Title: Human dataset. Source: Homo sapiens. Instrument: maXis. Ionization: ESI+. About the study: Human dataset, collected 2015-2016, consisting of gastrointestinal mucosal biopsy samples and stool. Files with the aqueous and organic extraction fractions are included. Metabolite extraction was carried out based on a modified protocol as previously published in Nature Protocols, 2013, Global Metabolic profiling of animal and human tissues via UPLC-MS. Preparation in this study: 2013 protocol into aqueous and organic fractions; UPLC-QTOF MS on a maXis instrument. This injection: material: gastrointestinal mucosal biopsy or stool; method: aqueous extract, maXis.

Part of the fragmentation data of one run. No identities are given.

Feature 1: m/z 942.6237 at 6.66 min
s (>50%): [120.081,129.101,216.098]
m (10-50%): [187.069,187.143,199.075,199.104,215.139,259.105,277.119,316.111,356.144,403.163,716.440,716.949,773.498,823.505,824.000]

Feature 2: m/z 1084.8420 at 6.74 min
s (>50%): [120.080,129.102,216.099,277.117,630.417]
m (10-50%): [157.098,259.104,574.376,716.447,717.441,823.512,824.021,824.509,889.012,939.527,997.070,1047.101,1047.592]

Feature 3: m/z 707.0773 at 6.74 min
s (>50%): [120.081,129.101]
m (10-50%): [110.072,157.098,172.068,186.123,187.142,195.112,215.138,216.098,231.118,240.134,241.127,242.146,243.131,273.154,356.146,659.892]

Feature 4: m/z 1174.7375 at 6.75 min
s (>50%): [120.079,129.101,1047.602]
m (10-50%): [136.073,242.145,284.121,356.152,716.444,772.989,823.499,824.005,824.501,939.557,997.074,997.566,1047.111,1103.658,1104.113]

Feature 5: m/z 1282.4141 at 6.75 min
s (>50%): [120.079,129.101]
m (10-50%): [136.073,203.105,284.126,474.202,585.322,585.815,630.923,685.117,694.373,712.337,823.491,912.495,940.547,997.049,1047.088,1047.583]

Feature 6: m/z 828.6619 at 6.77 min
s (>50%): [120.080,129.102]
m (10-50%): [136.075,187.070,198.089,205.101,216.097,226.117,227.105,233.059,259.106,356.144,716.442,716.942,717.436,823.514,823.999,824.506]

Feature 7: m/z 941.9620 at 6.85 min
s (>50%): [120.080,129.102]
m (10-50%): [173.128,216.097,227.102,233.056,242.150,259.105,277.117,630.410,716.440,716.942,773.494,823.512,824.008,824.500,840.384,889.518]

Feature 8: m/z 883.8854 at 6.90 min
s (>50%): [120.079,129.102]
m (10-50%): [102.056,187.071,187.141,197.129,216.098,242.146,243.136,259.106,630.406,630.925,716.437,717.447,772.980,823.511,824.002,840.389]

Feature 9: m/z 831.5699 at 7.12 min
s (>50%): [120.080,129.102]
m (10-50%): [136.073,157.096,159.074,185.161,215.139,216.096,231.101,233.058,243.140,259.091,469.211,716.427,716.928,717.455,724.748,823.513]

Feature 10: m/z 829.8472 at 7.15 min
s (>50%): [120.079,129.101]
m (10-50%): [136.074,157.132,173.127,186.125,187.115,201.119,215.138,216.097,216.142,225.120,284.113,285.138,403.157,573.882,622.031,824.012]

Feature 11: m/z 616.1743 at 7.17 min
s (>50%): [616.177]
m (10-50%): [557.161,558.167]
w (<10%): [102.065,140.029,141.077,193.120,276.921,456.957,490.225,495.764,498.146,540.012,543.132,556.167,559.170,560.183,614.171]

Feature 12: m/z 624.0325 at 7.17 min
s (>50%): [622.029]
m (10-50%): [540.005]
w (<10%): [331.954,393.969,475.994,477.989,541.003,558.013,624.032]
